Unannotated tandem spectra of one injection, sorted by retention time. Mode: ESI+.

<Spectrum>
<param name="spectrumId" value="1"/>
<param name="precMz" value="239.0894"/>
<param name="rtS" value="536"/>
<mzs>92.045 96.068 97.002 99.044 101.108 102.039 103.049 105.076 106.062 107.051 109.071 112.104 115.049 115.912 116.103 120.046 121.069 122.079 123.091 124.105 130.070 134.056 140.043 154.082 167.161 168.075 179.003 191.100 193.056 211.150 220.088 222.049</mzs>
<intensities>360 401 205 475 418 328 459 295 614 467 999 205 647 74 352 450 418 319 377 164 229 377 205 262 221 401 344 172 410 410 270 287</intensities>
</Spectrum>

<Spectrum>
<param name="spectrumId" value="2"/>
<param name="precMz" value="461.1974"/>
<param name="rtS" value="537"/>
<mzs>113.037 117.032 118.068 120.080 121.064 130.059 156.078 219.026 265.163 270.108 283.102 284.112 285.127 286.132 295.121 298.124 299.091 301.103 305.136 306.108 323.144 332.085 333.092 334.089 387.120 402.153 417.139 420.140 424.114 441.186 442.171 443.202 444.131 445.204 459.173 461.202</mzs>
<intensities>59 56 72 71 67 103 51 78 141 177 50 92 999 231 65 63 67 63 57 74 54 170 93 100 57 60 80 61 59 73 167 75 63 105 240 630</intensities>
</Spectrum>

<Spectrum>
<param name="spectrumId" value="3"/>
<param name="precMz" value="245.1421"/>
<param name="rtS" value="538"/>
<mzs>91.051 98.056 103.052 104.056 105.067 112.027 120.080 121.082 125.070 131.047 137.072 153.067 154.074</mzs>
<intensities>37 304 418 45 29 30 999 98 40 23 34 57 137</intensities>
</Spectrum>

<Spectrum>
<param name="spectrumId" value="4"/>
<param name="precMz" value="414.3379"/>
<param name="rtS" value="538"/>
<mzs>98.093 99.094 126.128 396.325 398.312 414.338</mzs>
<intensities>117 6 13 6 7 999</intensities>
</Spectrum>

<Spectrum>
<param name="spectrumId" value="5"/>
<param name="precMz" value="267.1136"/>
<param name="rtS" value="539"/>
<mzs>94.060 96.078 97.070 103.050 105.035 107.048 108.076 109.013 111.070 115.057 117.083 118.058 121.097 122.061 126.050 128.067 129.056 130.060 132.085 135.038 143.072 145.848 146.082 147.089 148.087 152.065 168.008 218.089 249.113 250.121 251.160 265.101 265.264</mzs>
<intensities>66 50 80 68 119 103 73 51 63 78 71 70 63 71 71 88 61 136 94 60 65 50 53 66 76 58 80 50 61 55 61 999 60</intensities>
</Spectrum>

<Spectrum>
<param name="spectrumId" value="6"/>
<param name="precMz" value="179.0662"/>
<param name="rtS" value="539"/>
<mzs>90.042 91.048 93.998 94.055 94.995 95.053 95.997 97.005 105.045 106.030 107.053 108.003 109.012 110.983 112.010 112.092 115.047 117.068 118.063 121.073 122.078 123.011 124.094 127.985 131.038 133.058 134.070 134.993 136.022 138.029 138.086 140.025 163.022 164.041 179.066</mzs>
<intensities>55 72 65 62 122 69 169 116 72 73 143 999 239 78 52 62 72 78 219 38 61 69 29 34 75 30 65 55 813 37 78 21 49 134 125</intensities>
</Spectrum>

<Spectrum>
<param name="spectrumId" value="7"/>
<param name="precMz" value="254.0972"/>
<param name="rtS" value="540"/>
<mzs>94.063 96.042 97.004 99.022 103.057 104.042 105.060 106.047 107.032 109.064 110.054 111.042 114.036 115.052 119.059 120.069 123.081 126.075 128.042 129.063 130.156 131.044 137.104 140.055 141.056 143.093 144.048 147.076 152.066 157.076 164.048 167.057 169.069 181.136 194.090 252.143</mzs>
<intensities>236 182 118 161 710 300 286 125 171 189 574 128 118 999 111 103 303 178 168 246 439 421 125 239 236 164 128 157 103 168 178 125 125 164 125 168</intensities>
</Spectrum>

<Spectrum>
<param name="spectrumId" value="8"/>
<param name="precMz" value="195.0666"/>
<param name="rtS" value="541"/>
<mzs>91.049 92.062 94.061 97.020 98.054 100.101 101.070 102.047 105.075 106.043 106.894 107.002 107.060 108.068 108.989 109.067 114.974 116.056 117.074 118.072 119.051 121.074 124.071 125.018 128.059 130.064 131.999 134.026 135.127 136.094 139.029 140.043 140.134 149.141 151.075</mzs>
<intensities>343 421 891 960 431 118 450 392 323 666 98 460 970 803 470 764 186 343 372 392 441 999 353 362 362 842 294 98 490 480 627 411 274 500 88</intensities>
</Spectrum>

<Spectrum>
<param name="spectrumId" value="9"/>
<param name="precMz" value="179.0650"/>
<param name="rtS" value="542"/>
<mzs>81.071 91.049 92.970 95.034 95.998 103.059 104.049 105.060 106.069 108.004 109.009 109.074 109.995 111.020 116.053 117.054 121.012 122.007 123.042 132.087 133.076 135.017 136.017 149.045 149.995 151.112 166.029 179.066</mzs>
<intensities>54 136 50 145 240 171 85 80 75 999 303 96 80 33 73 89 52 70 75 85 40 400 414 77 57 59 45 87</intensities>
</Spectrum>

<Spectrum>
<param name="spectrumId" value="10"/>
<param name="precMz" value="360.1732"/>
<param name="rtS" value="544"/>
<mzs>93.049 103.048 105.031 110.103 115.043 118.067 120.076 123.078 124.038 130.063 132.036 153.144 158.079 160.097 162.040 169.125 207.154 219.112 264.069 278.100 279.094 286.064 294.125 296.086 299.117 301.141 308.050 316.112 324.036 331.167 340.142 341.171 343.126 350.046 358.165 360.171</mzs>
<intensities>10 10 20 33 12 19 33 14 10 38 10 27 10 20 20 10 11 22 16 13 19 11 11 13 10 18 13 11 17 17 13 42 32 11 21 999</intensities>
</Spectrum>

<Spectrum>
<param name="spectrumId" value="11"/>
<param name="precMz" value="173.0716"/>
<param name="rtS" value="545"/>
<mzs>91.047 95.084 103.048 106.078 107.967 111.080 112.028 117.055 119.945 120.044 126.029 130.063 147.095 156.077</mzs>
<intensities>999 444 194 213 83 398 166 278 120 870 333 398 333 481</intensities>
</Spectrum>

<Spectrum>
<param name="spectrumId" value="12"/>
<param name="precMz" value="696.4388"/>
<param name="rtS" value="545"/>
<mzs>106.998 257.103 299.139 302.096 307.099 311.039 322.071 323.150 324.135 325.136 326.128 329.090 347.093 360.122 372.148 376.156 377.133 378.153 379.126 392.139 393.189 397.265 399.124 413.054 414.335 415.335 423.140 426.158 441.266 453.173 455.210 462.138 467.140 679.414 680.408 696.435</mzs>
<intensities>48 42 59 41 68 38 61 80 43 79 82 45 67 58 67 41 43 48 44 53 44 51 53 41 320 189 44 38 88 77 50 53 38 585 325 999</intensities>
</Spectrum>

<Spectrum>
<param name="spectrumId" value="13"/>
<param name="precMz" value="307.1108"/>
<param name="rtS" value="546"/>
<mzs>91.054 92.044 93.044 99.086 100.079 103.052 105.058 106.039 108.057 111.080 115.053 118.060 120.044 121.069 123.075 126.059 133.070 137.058 140.117 141.077 145.099 146.079 151.076 174.073 262.111 262.179 264.107 268.138 277.102 279.165 287.154 288.115 289.140 290.137 292.119 305.148</mzs>
<intensities>281 200 232 232 238 270 513 275 448 329 459 221 189 405 211 329 259 292 221 221 265 221 383 189 189 227 297 243 567 227 254 529 432 394 443 999</intensities>
</Spectrum>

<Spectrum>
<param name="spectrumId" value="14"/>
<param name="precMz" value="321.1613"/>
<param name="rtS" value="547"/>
<mzs>98.059 107.058 110.065 112.047 117.056 119.071 121.056 126.052 128.046 130.062 136.076 261.109 262.145 263.118 264.117 277.128 278.149 279.155 280.112 286.101 287.109 288.135 289.129 291.113 292.011 292.116 293.115 296.086 302.099 303.125 304.139 305.087 306.132 307.151 319.143 321.160</mzs>
<intensities>12 15 17 9 11 9 14 9 9 26 11 10 11 350 50 23 35 9 11 11 18 9 12 401 10 80 28 10 15 25 30 12 26 13 24 999</intensities>
</Spectrum>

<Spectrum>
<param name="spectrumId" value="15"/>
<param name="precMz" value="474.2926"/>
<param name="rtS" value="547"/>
<mzs>107.048 111.042 120.075 123.082 131.030 132.065 133.083 267.115 274.085 278.081 288.081 294.101 295.113 296.045 303.159 322.015 328.102 336.106 346.152 348.120 354.105 359.176 362.156 370.199 377.124 381.162 413.243 416.113 442.193 454.156 455.231 456.124 457.148 457.260 458.275 472.197</mzs>
<intensities>331 359 776 589 345 367 999 331 532 546 453 589 532 402 532 417 345 331 525 338 424 352 345 438 331 359 374 352 352 352 697 539 589 891 633 877</intensities>
</Spectrum>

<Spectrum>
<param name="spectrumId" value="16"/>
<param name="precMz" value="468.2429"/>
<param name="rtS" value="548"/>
<mzs>98.087 105.067 110.059 111.053 120.076 124.087 130.062 142.072 154.067 260.084 262.077 265.088 273.119 275.093 278.131 282.115 293.135 294.127 295.131 296.083 297.080 310.129 314.097 320.135 341.124 375.105 377.158 380.211 406.185 419.131 423.183 448.203 449.129 450.195 466.128 466.207</mzs>
<intensities>363 315 321 379 641 300 489 284 447 315 531 436 337 268 667 999 258 284 273 610 268 373 584 373 373 258 315 279 331 300 904 489 678 321 810 699</intensities>
</Spectrum>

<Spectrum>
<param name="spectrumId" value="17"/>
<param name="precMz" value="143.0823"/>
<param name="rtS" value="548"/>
<mzs>99.022 112.919 113.028 118.059 126.039</mzs>
<intensities>210 148 999 321 123</intensities>
</Spectrum>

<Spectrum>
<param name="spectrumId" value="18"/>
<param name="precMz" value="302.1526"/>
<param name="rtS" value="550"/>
<mzs>94.065 95.057 98.054 99.050 103.050 104.045 109.071 113.031 114.038 115.052 117.051 119.053 130.066 132.044 141.055 142.055 146.061 155.077 157.082 254.079 256.157 258.076 259.087 260.080 264.111 265.087 266.120 272.180 274.157 282.137 283.127 284.139 285.142 287.069 300.139 302.149</mzs>
<intensities>73 50 43 142 207 60 79 72 98 56 43 59 572 200 115 82 146 43 77 49 59 69 127 49 157 57 50 47 115 119 214 999 264 63 648 524</intensities>
</Spectrum>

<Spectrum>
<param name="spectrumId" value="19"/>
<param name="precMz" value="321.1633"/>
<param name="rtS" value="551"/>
<mzs>95.060 96.075 98.000 107.067 108.049 109.076 115.045 121.067 128.065 130.068 134.058 148.035 167.037 168.045 262.115 262.181 263.112 264.115 273.099 276.107 277.133 278.139 281.117 284.130 286.104 289.127 291.114 292.017 292.115 293.116 301.129 302.120 303.106 306.135 307.110 319.156</mzs>
<intensities>57 52 45 48 55 53 69 48 66 149 44 50 47 55 63 49 693 131 65 81 48 100 44 81 91 129 999 58 196 75 70 55 88 63 49 97</intensities>
</Spectrum>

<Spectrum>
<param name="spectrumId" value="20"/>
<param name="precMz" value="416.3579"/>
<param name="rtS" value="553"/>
<mzs>98.093 99.094 414.336</mzs>
<intensities>219 20 999</intensities>
</Spectrum>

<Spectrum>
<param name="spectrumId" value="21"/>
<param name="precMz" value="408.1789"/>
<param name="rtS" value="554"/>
<mzs>120.081 147.088 159.091 273.121 291.134 316.121 317.113 334.140 335.127 347.160 352.150 353.153 354.156 372.137 390.164 391.155 392.160 408.174</mzs>
<intensities>22 41 20 25 84 22 73 167 87 119 999 220 27 26 420 189 32 886</intensities>
</Spectrum>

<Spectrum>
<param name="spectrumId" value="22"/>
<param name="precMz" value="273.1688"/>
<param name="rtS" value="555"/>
<mzs>89.037 91.052 93.070 94.062 95.080 103.051 104.045 105.068 107.053 108.062 109.059 110.060 112.040 113.031 119.084 120.080 121.097 123.082 124.077 130.062 130.154 131.069 132.077 135.115 138.049 141.083 142.054 144.089 146.072 154.060 253.087 254.111 256.143 257.129 271.108 273.166</mzs>
<intensities>42 83 61 154 90 111 30 301 116 64 45 66 41 43 175 111 284 158 60 39 29 41 27 80 33 25 27 67 24 50 27 30 33 49 54 999</intensities>
</Spectrum>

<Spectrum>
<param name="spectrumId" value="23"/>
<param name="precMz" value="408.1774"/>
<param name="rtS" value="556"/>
<mzs>118.065 120.076 147.093 159.093 273.119 291.134 316.133 317.113 329.150 334.143 335.125 347.160 348.162 352.150 353.154 354.152 373.133 390.166 391.158 392.161 408.175</mzs>
<intensities>41 26 51 36 30 100 21 90 27 126 104 83 21 999 156 24 33 437 207 32 654</intensities>
</Spectrum>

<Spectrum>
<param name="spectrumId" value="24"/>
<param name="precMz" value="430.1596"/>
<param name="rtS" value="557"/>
<mzs>98.096 108.068 112.070 126.116 130.057 161.070 200.072 253.097 271.077 273.119 280.092 284.134 288.158 294.118 295.119 303.112 307.172 312.129 320.125 324.812 332.061 338.108 355.158 356.118 357.105 366.117 366.182 385.083 392.059 412.161 413.159 414.241 415.108 428.095 428.303 430.157</mzs>
<intensities>12 8 9 7 11 7 7 7 8 7 26 7 9 10 33 8 11 7 11 9 8 14 8 20 8 7 9 7 8 41 18 12 7 7 43 999</intensities>
</Spectrum>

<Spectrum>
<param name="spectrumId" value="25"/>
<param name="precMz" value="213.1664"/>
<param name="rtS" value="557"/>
<mzs>89.037 91.054 94.059 95.056 96.044 97.071 98.064 99.056 100.072 101.035 101.996 106.052 107.066 109.082 110.093 112.072 113.042 114.089 115.057 116.050 121.079 122.082 123.054 126.093 127.078 128.043 130.065 131.090 138.962 140.051 140.141 141.143 142.052 167.066 169.077 194.117</mzs>
<intensities>55 62 70 55 90 97 157 53 474 37 76 72 171 64 36 137 121 436 53 50 101 89 37 71 94 99 133 58 39 66 999 197 52 48 49 57</intensities>
</Spectrum>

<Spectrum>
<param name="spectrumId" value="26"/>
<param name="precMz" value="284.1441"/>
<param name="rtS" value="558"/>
<mzs>103.052 115.056 130.065 131.068 132.079</mzs>
<intensities>117 28 999 106 36</intensities>
</Spectrum>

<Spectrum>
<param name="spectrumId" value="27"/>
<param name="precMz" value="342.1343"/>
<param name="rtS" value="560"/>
<mzs>96.046 102.046 103.046 104.044 105.042 110.058 128.068 130.063 137.060 139.083 150.085 205.057 256.133 265.078 276.078 278.056 282.118 283.122 289.252 290.985 295.092 296.107 297.129 299.121 300.142 301.164 305.214 306.107 310.079 323.167 324.098 324.190 325.133 326.149 340.154 342.134</mzs>
<intensities>25 18 47 18 27 30 22 29 26 19 18 17 17 25 19 17 181 30 18 18 19 23 36 19 19 29 18 22 19 20 30 30 43 32 94 999</intensities>
</Spectrum>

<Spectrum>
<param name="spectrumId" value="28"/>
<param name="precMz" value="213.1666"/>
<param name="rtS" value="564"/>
<mzs>84.072 86.092 93.052 95.075 97.032 98.094 100.073 101.088 103.057 106.059 107.056 109.080 112.074 113.033 114.089 115.049 116.063 117.053 118.063 119.065 123.115 125.118 126.106 129.102 130.065 133.096 134.060 140.015 140.142 141.145 155.121 157.081 168.137 169.140 185.160 186.158</mzs>
<intensities>28 43 35 33 79 183 387 30 61 30 27 75 95 220 999 216 29 52 230 31 34 28 45 47 28 33 29 33 933 142 32 37 81 32 54 28</intensities>
</Spectrum>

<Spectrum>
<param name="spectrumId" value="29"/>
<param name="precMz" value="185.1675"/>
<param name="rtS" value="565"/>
<mzs>89.061 96.084 102.973 103.055 105.070 112.930 115.055 126.030 128.082 146.054</mzs>
<intensities>218 268 123 206 999 84 167 234 424 184</intensities>
</Spectrum>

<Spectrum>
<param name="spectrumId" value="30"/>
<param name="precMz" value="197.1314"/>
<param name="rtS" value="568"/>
<mzs>91.049 96.079 98.002 98.052 99.054 100.014 104.054 105.053 107.042 108.044 108.924 109.051 110.063 113.061 115.047 123.010 123.126 124.107 125.112 126.059 127.055 128.053 177.146</mzs>
<intensities>84 77 63 128 80 63 73 61 145 999 68 73 66 37 59 80 93 84 30 49 177 42 45</intensities>
</Spectrum>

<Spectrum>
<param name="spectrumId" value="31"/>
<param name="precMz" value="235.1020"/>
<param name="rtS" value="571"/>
<mzs>91.050 93.062 94.059 102.051 103.052 104.043 105.063 106.046 107.049 109.037 111.048 112.071 113.031 113.106 115.056 116.047 117.061 118.066 121.064 130.074 131.054 135.047 137.072 140.051 141.051 145.060 147.113 149.116 152.060 156.105 157.073 161.106 170.061 205.083 211.100 235.100</mzs>
<intensities>999 144 168 224 480 354 175 144 333 119 126 179 371 179 743 189 438 203 575 217 203 151 144 694 144 224 147 277 130 130 203 165 154 358 130 543</intensities>
</Spectrum>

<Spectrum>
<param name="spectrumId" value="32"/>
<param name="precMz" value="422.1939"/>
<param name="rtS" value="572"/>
<mzs>96.076 98.050 105.060 114.085 115.048 117.066 120.050 122.082 133.064 211.150 217.095 265.118 269.118 273.106 277.139 283.115 284.114 289.096 290.122 308.064 324.118 332.130 333.133 334.153 338.242 359.152 361.175 371.065 377.167 390.283 402.138 403.181 404.157 405.167 406.179 420.188</mzs>
<intensities>234 402 373 239 392 416 416 234 263 258 229 272 258 244 292 545 707 473 272 411 358 234 330 277 325 765 330 330 483 239 287 483 397 449 368 999</intensities>
</Spectrum>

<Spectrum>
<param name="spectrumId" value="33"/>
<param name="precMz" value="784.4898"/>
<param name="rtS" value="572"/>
<mzs>265.158 286.994 287.081 300.089 309.165 310.124 326.050 340.152 350.034 354.290 375.099 390.097 400.085 413.359 430.076 434.179 443.148 445.014 448.128 450.131 468.270 473.136 483.144 485.181 501.241 504.166 515.067 529.108 537.086 538.219 593.119 730.850 767.462 768.463 770.260 784.479</mzs>
<intensities>188 180 268 188 251 180 188 209 205 188 184 238 322 209 213 188 188 205 205 205 192 272 184 213 205 209 201 184 192 196 238 263 748 276 251 999</intensities>
</Spectrum>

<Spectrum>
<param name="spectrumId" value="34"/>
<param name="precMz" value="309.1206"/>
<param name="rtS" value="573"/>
<mzs>91.052 97.034 103.051 105.068 107.048 108.051 109.074 115.051 116.057 117.049 118.066 125.019 125.069 126.050 130.070 132.086 134.058 148.034 155.990 175.134 264.105 265.107 266.096 267.101 279.149 281.132 282.128 289.092 290.100 290.224 291.106 292.207 293.019 294.146 295.130 307.155</mzs>
<intensities>186 101 172 125 999 131 37 61 75 57 172 51 39 35 94 47 37 43 34 34 70 40 72 40 54 144 89 48 40 35 56 50 47 50 61 228</intensities>
</Spectrum>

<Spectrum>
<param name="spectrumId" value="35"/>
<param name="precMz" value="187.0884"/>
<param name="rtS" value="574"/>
<mzs>89.046 91.053 102.044 103.045 109.035 110.040 113.036 115.047 116.054 116.106 117.064 118.068 119.061 121.069 126.129 130.059 138.003 140.052 144.139 145.089 159.079 187.090</mzs>
<intensities>103 266 119 85 999 25 103 116 100 66 354 247 122 144 28 106 22 150 166 157 106 235</intensities>
</Spectrum>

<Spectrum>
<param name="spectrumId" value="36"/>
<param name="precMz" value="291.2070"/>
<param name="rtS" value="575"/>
<mzs>91.051 95.080 96.041 97.072 103.052 104.047 105.066 106.885 109.044 111.049 116.088 119.058 121.077 124.072 130.065 131.046 132.053 137.060 141.056 171.109 179.123 182.956 253.124 255.084 260.128 261.100 264.005 271.180 272.055 272.174 274.116 275.092 275.999 277.086 289.160 291.205</mzs>
<intensities>28 42 96 40 128 94 130 28 38 40 37 37 45 34 85 42 36 45 36 41 35 33 49 60 35 62 27 45 47 46 85 38 43 34 140 999</intensities>
</Spectrum>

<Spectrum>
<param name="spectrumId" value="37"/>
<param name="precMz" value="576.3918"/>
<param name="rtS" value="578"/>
<mzs>98.089 111.062 150.048 151.122 257.110 258.140 276.090 280.165 286.109 288.112 299.119 304.171 308.105 314.168 317.060 318.091 338.114 340.069 351.124 359.092 362.032 380.333 387.108 388.061 414.344 462.091 463.099 470.207 485.101 486.133 491.072 526.163 546.109 559.176 574.370 576.390</mzs>
<intensities>44 13 15 14 15 15 12 13 16 12 22 12 13 12 12 19 12 12 13 12 15 24 12 17 33 41 12 12 15 14 13 22 12 18 74 999</intensities>
</Spectrum>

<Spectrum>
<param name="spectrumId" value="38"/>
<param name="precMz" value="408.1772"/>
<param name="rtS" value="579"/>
<mzs>99.041 117.057 118.063 120.079 147.090 159.089 173.096 263.144 273.121 291.136 299.104 317.113 319.168 334.139 335.125 336.126 347.159 352.150 353.153 354.155 373.143 390.166 391.159 392.158 408.176</mzs>
<intensities>15 18 45 17 117 57 24 16 29 75 15 78 29 108 118 17 83 742 143 19 41 472 229 44 999</intensities>
</Spectrum>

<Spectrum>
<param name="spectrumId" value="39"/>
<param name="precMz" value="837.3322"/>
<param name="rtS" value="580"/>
<mzs>412.147 413.148 430.159 431.161 432.167</mzs>
<intensities>59 32 999 597 113</intensities>
</Spectrum>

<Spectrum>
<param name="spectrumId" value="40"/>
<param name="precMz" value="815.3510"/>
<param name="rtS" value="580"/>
<mzs>291.130 317.112 334.140 335.127 352.153 353.157 390.164 391.155 408.176 409.179 410.177 430.145</mzs>
<intensities>22 21 28 36 131 54 41 46 999 463 139 24</intensities>
</Spectrum>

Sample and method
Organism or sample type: Bacteria (unidentified marine isolate)
MS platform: micrOTOF-Q II
Preparation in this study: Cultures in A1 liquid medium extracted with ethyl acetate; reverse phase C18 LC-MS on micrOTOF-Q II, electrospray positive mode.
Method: C18 reverse phase, ESI positive, micrOTOF-Q II
Setting: cnidarian-associated
Insecticidal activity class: C
Material: bacterial culture extract
Extract: ethyl acetate
Medium: A1 liquid medium
Project: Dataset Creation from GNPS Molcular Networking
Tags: Marine, Bacteria
